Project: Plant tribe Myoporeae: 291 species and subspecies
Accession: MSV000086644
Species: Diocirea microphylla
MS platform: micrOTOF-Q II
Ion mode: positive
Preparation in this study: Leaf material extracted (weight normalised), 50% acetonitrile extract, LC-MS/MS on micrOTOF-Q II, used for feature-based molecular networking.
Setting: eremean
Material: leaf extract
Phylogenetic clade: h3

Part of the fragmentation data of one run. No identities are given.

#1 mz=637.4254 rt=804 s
strong (>30%): 301.216
medium (5-30%): 302.218 289.218 283.206 227.177 255.209 147.117 319.230
weak (<5%): 159.116 290.219 95.085 273.215 173.133 265.194 109.103 284.209 161.132 303.222 145.100 228.182 201.161 274.223 320.232 225.164 203.143 105.072 81.071 189.166

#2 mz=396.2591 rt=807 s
strong (>30%): 301.219 302.220
medium (5-30%): 95.087 227.178 289.213 119.086 159.117 145.103 283.200 161.130 147.114 173.136 255.211 105.070 81.068 377.251 107.086 109.101 201.163 189.165 133.099 149.137 265.189 207.135 273.230 243.210 148.120 187.144

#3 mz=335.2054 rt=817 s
strong (>30%): 95.086 145.102 159.119 289.213 105.069 135.116 271.204 133.103
medium (5-30%): 119.084 107.084 161.131 81.070 173.130 147.117 109.102 253.191 199.146 187.149 93.070 215.178 131.085 157.101 121.102 233.153 149.133 201.165 217.158 67.054

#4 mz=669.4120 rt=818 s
strong (>30%): 335.219 317.210 289.217
medium (5-30%): 336.222 290.224 299.196 271.210 318.215 253.196 247.162
weak (<5%): 272.209 145.102 337.257 287.206 261.146 319.218 633.432 633.331 333.222 300.198 359.197 259.213 119.082 201.127 280.196 615.385 217.160 257.184

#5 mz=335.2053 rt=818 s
strong (>30%): 95.086 145.101 289.217 159.116 271.209 105.069 133.102 81.070 119.086
medium (5-30%): 199.147 217.158 147.117 121.102 93.070 107.086 243.211 173.134 253.196 175.113 161.134 149.131 135.116 91.055 187.146 109.104 157.103 201.163 131.087

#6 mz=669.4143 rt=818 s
strong (>30%): 335.221 317.211 289.214
medium (5-30%): 290.216 318.212 336.225 271.204 299.199 145.101 315.199 281.179 159.119 259.209 253.194 287.198 273.211 272.207 187.147 257.190 230.219
weak (<5%): 617.400 651.410 300.202 317.328 197.134 240.801 263.160 615.400

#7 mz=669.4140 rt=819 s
strong (>30%): 335.220 317.212 289.214
medium (5-30%): 271.205 336.223 318.218 290.215 299.204 253.194 217.166 254.202
weak (<5%): 315.214 651.421 159.118 297.191 272.211 145.104 301.209 652.521 143.100 203.145 332.112 603.346 337.256 305.225 302.237 72.095 221.152

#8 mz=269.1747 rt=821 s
strong (>30%): 209.131
medium (5-30%): 210.135 194.116 179.083 181.105 133.103 197.129
weak (<5%): 199.152

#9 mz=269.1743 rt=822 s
strong (>30%): 209.131
medium (5-30%): 210.141 179.085 194.103 95.081 180.095 167.082 181.122 181.088 105.069 81.073 227.203 165.105 182.110 145.102 157.101 199.149 251.167

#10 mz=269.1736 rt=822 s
strong (>30%): 209.131
medium (5-30%): 210.138 194.109 179.088 181.101 183.109 211.142
weak (<5%): 195.117 182.098 149.131 269.173 145.097 132.095 251.176

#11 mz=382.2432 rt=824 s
strong (>30%): 113.096 259.206 287.201 201.161
medium (5-30%): 145.100 159.114 269.189 147.115 241.195 95.084 288.202 260.208 199.148 243.212 133.101 209.132 131.085 146.102 121.111 114.099 105.068 119.083 185.133 155.083 231.169 180.107 177.132 179.140

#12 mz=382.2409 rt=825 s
strong (>30%): 113.096 259.207 287.198
medium (5-30%): 241.191 159.126 145.100 173.143 260.210 81.068 269.198 157.096 109.100 288.202 201.166 189.168 131.081 85.064 149.092 95.086 114.099 149.174 105.089 242.194 119.085 175.113 149.129 107.095 195.135

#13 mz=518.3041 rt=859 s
strong (>30%): 184.072 104.107
medium (5-30%): 500.313 258.102 139.136 177.046 147.118

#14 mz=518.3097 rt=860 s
strong (>30%): 184.072 104.106
medium (5-30%): 500.325 125.001 145.092 105.111 349.266 322.259 135.045 335.268
weak (<5%): 81.075

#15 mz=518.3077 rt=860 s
strong (>30%): 184.074 104.107
medium (5-30%): 500.319 105.106 184.177 419.271 185.078 495.402
weak (<5%): 273.205 86.095

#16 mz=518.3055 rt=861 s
strong (>30%): 184.075 104.108
medium (5-30%): 500.308 86.098 185.076
weak (<5%): 124.996 135.091

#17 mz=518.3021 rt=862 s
strong (>30%): 184.073 104.107
medium (5-30%): 185.081 105.114 500.312 86.096 177.098 314.209
weak (<5%): 501.338 335.242 315.208

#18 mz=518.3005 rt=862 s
strong (>30%): 184.074 104.109
medium (5-30%): 86.095 185.079 500.312 105.109 111.080 501.318 449.227 81.080 273.236 125.094

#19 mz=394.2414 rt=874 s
strong (>30%): 175.112 171.115 119.086 145.101 299.196 131.086 95.086 157.102 189.126 253.191 159.113 271.206 105.070 376.257
medium (5-30%): 183.114 133.101 281.191 146.103 211.148 263.177 81.069 176.119 149.132 161.093 225.159 85.068 109.103 143.087

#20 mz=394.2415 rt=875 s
strong (>30%): 175.111 171.117 145.101 131.086 119.087 299.201 105.070 133.102 271.207 189.129 95.086 376.256
medium (5-30%): 253.195 135.116 183.116 157.101 281.189 263.177 85.065 159.116 143.085 317.212 172.121 211.149 149.132 119.050 185.137 71.047

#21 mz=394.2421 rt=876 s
strong (>30%): 175.111 171.117 145.102 131.087 119.088 299.204 135.115 105.070 95.087 157.101
medium (5-30%): 376.265 281.190 189.129 271.205 253.191 263.181 133.101 149.131 183.115 172.117 159.118 197.134 217.122 109.100 161.099 146.104 199.111 201.127

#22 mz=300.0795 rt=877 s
strong (>30%): 284.065 131.085 256.070 145.100 105.072
medium (5-30%): 159.118 119.086 93.067 91.053 107.088 157.102 285.070 171.114 81.070 161.098 175.111 183.123 149.134 133.103 169.098 95.088 187.147 158.103 199.155 135.117 147.078 132.088 146.105

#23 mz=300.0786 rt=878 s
strong (>30%): 284.067 131.084 105.070 256.075 145.101 119.085
medium (5-30%): 93.069 81.069 95.086 157.100 169.100 107.086 171.116 121.099 167.033 135.127 285.075 183.121 159.115 133.100 149.149 67.056 143.087 197.133 225.156 257.083 219.125 91.054

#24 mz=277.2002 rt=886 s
strong (>30%): 93.070 79.055 107.084 81.069
medium (5-30%): 95.087 121.102 109.099 91.055 94.071 135.116 67.054 105.070 83.088 119.090 77.036 85.063 133.100 69.071 131.083 96.072 95.117 203.132 97.064 122.106 147.119
weak (<5%): 111.122 135.081 217.245

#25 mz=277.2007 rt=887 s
strong (>30%): 93.070 107.085 79.055 81.069 121.100
medium (5-30%): 135.118 67.053 91.057 69.070 95.086 133.100 80.057 109.100 77.039 119.086 83.085 129.064 105.073 135.089 131.087 136.118 149.131 157.106 135.173 219.196

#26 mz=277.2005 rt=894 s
strong (>30%): 93.070 79.054 107.086 121.101
medium (5-30%): 91.055 81.068 135.116 67.057 119.082 95.086 133.095 147.119 149.131 94.075 69.069 109.099 105.070 83.048 77.038 117.068 87.092 146.105 148.137
weak (<5%): 82.085 108.104 83.088 123.114 199.140

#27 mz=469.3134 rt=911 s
strong (>30%): 439.317 440.320 403.294
medium (5-30%): 421.301 341.211 451.310 311.204 404.301 452.315 261.181 409.309 391.286 422.307 434.297 323.205 231.172 109.099 293.209 342.211 452.365 441.323 163.145 423.321
weak (<5%): 467.349 329.354 312.204 433.301

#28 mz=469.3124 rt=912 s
strong (>30%): 439.319
medium (5-30%): 440.326 403.301 285.222 311.198 451.315 261.202 421.309 341.214 323.200 404.303 409.336 452.326 441.335
weak (<5%): 243.176 391.288 434.306 109.099 137.093 422.318 301.209 307.190 123.114 283.197 433.307 391.350 415.292 182.159

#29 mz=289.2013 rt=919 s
strong (>30%): 145.101 105.070 131.086 213.163 81.070 95.086 93.070 119.084 159.116 157.100 111.082
medium (5-30%): 107.084 133.102 171.117 71.048 121.105 253.194 143.087 271.209 161.133 211.147 135.115 147.117 187.144 173.130 185.134 197.135 169.099

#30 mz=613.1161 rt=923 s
strong (>30%): 461.121
medium (5-30%): 462.131 135.045 433.126 463.123 462.222 153.015 467.286 342.070 316.087 343.121 317.253 153.059

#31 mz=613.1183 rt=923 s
strong (>30%): 461.125 135.043
medium (5-30%): 462.128 153.014 433.159 463.127 341.065 461.267 460.088 439.271 295.140 175.036

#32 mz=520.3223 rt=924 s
strong (>30%): 184.074 104.107
medium (5-30%): 185.078 502.383 502.338
weak (<5%): 245.148 289.197 258.103

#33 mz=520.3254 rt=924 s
strong (>30%): 184.072 104.107
medium (5-30%): 105.112 171.129 502.317 185.067
weak (<5%): 165.016 411.224 286.094

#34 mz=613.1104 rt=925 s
strong (>30%): 461.121
medium (5-30%): 462.132 153.018 135.044 187.038 337.269 463.125 433.128 593.408 561.370 463.319
weak (<5%): 133.118 225.125

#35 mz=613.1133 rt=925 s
strong (>30%): 461.123
medium (5-30%): 462.130 209.137 145.099 153.018 341.068 433.134 227.126 460.110 275.162 431.715 133.114
weak (<5%): 356.207 135.047 353.238

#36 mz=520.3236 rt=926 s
strong (>30%): 184.073 104.107 520.329
medium (5-30%): 95.086 502.318 503.351
weak (<5%): 105.110 181.035 124.994 161.143 86.103

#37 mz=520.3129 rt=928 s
strong (>30%): 184.073 104.106
medium (5-30%): 502.346 185.073 81.071

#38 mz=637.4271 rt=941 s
strong (>30%): 301.216 289.215
medium (5-30%): 302.222 283.205 273.217 290.219 227.185 290.250 159.121 319.226 147.118 81.068 185.133 320.232 93.070 265.187
weak (<5%): 109.106 149.132 91.054 95.085 131.084 217.170 284.212 207.138 211.166 214.124 302.297 225.158

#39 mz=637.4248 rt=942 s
strong (>30%): 301.217
medium (5-30%): 289.217 302.219 283.208 227.180 255.208 319.229 173.131 147.117 290.220 159.113
weak (<5%): 273.221 109.101 145.101 271.200 284.205 95.087 201.160 265.197 320.231 161.131 119.087 203.152 274.222 107.085 135.118 133.102 228.179

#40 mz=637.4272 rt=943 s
strong (>30%): 301.216
medium (5-30%): 289.217 302.220 283.206 227.180 319.229 255.210 173.132
weak (<5%): 147.116 95.086 290.220 273.221 145.101 159.117 109.101 265.193 161.133 105.070 189.164 203.143 81.071 303.220 271.207 284.213 119.086 191.146 187.146 155.106

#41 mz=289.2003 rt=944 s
strong (>30%): 107.086 93.069 135.117 81.069 95.087
medium (5-30%): 149.135 67.055 121.099 79.055 133.102 91.054 147.116 105.068 109.103 108.086 119.088 215.178 163.157 94.075 173.153 161.127 122.109 113.063 174.148 142.065 77.039 143.088 159.123

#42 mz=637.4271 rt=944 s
strong (>30%): 301.216
medium (5-30%): 289.216 302.220 227.179 283.204 319.227 255.211
weak (<5%): 173.132 290.220 147.117 273.221 159.117 95.086 145.100 109.100 189.163 265.195 303.222 81.070 119.087 271.207 284.208 225.163 161.135 105.071 320.229 135.117 228.183

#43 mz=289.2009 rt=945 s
strong (>30%): 107.087 135.118 93.070 81.071 79.055 95.087
medium (5-30%): 121.101 149.134 91.053 108.089 67.055 109.101 133.110 136.123 159.114 131.086 119.086 69.070 147.120 105.072 145.104 241.185 215.172 134.104 243.222 82.073 213.161 77.038

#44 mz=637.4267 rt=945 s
strong (>30%): 301.216
medium (5-30%): 289.216 302.220 227.179 283.206 319.227 255.210
weak (<5%): 173.132 290.219 147.118 273.221 95.086 109.101 159.118 265.194 145.101 303.224 161.133 105.071 189.164 119.086 284.212 225.164 81.070 133.102 135.117 228.184 201.164

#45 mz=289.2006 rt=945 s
strong (>30%): 107.086 135.117 93.070 79.053 81.070 95.086 149.135
medium (5-30%): 67.053 133.102 109.098 121.104 147.118 105.070 91.056 161.133 69.073 243.217 161.096 145.100 159.121 108.087 111.081 83.083 136.121 94.077 233.205 213.167 119.086

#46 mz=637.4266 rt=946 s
strong (>30%): 301.216
medium (5-30%): 289.216 302.220 283.205 227.180 319.225
weak (<5%): 290.219 147.117 255.211 173.133 273.221 95.086 159.118 109.102 265.193 145.102 161.133 189.165 119.086 81.070 225.163 303.221 284.210 105.071 228.183 271.203 320.233 203.144

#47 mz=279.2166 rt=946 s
strong (>30%): 81.070 67.055 95.086 109.101
medium (5-30%): 93.068 79.054 107.083 96.089 123.114 91.053 71.048 135.117 149.137 85.065 68.062 117.074 121.111 173.143 145.102 223.153 65.038 69.072
weak (<5%): 110.106 82.074 85.085 97.060 80.056 80.088

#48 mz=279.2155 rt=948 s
strong (>30%): 67.055 81.069 95.085
medium (5-30%): 109.099 79.055 107.084 82.074 93.068 83.083
weak (<5%): 123.117 137.139 96.092 69.071 97.063 131.085 133.101 68.059 173.134 91.050 149.122 191.209 97.104 145.103 135.088 77.037 123.080 109.063 101.060

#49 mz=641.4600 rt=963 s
strong (>30%): 303.229
medium (5-30%): 304.237 147.120 285.229 81.068 301.210 321.239 291.230 289.216 273.240 143.107 257.203 111.124 284.209 300.202 105.070 625.551 173.133 297.200 211.142 159.115 143.084 144.110 215.141 625.442

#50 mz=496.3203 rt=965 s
strong (>30%): 184.074 104.107
medium (5-30%): 181.020 478.342 213.193 185.073
weak (<5%): 161.148 256.191

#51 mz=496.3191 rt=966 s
strong (>30%): 184.072 104.108
medium (5-30%): 71.074 478.337 169.133 243.134 69.068
weak (<5%): 258.113 404.207
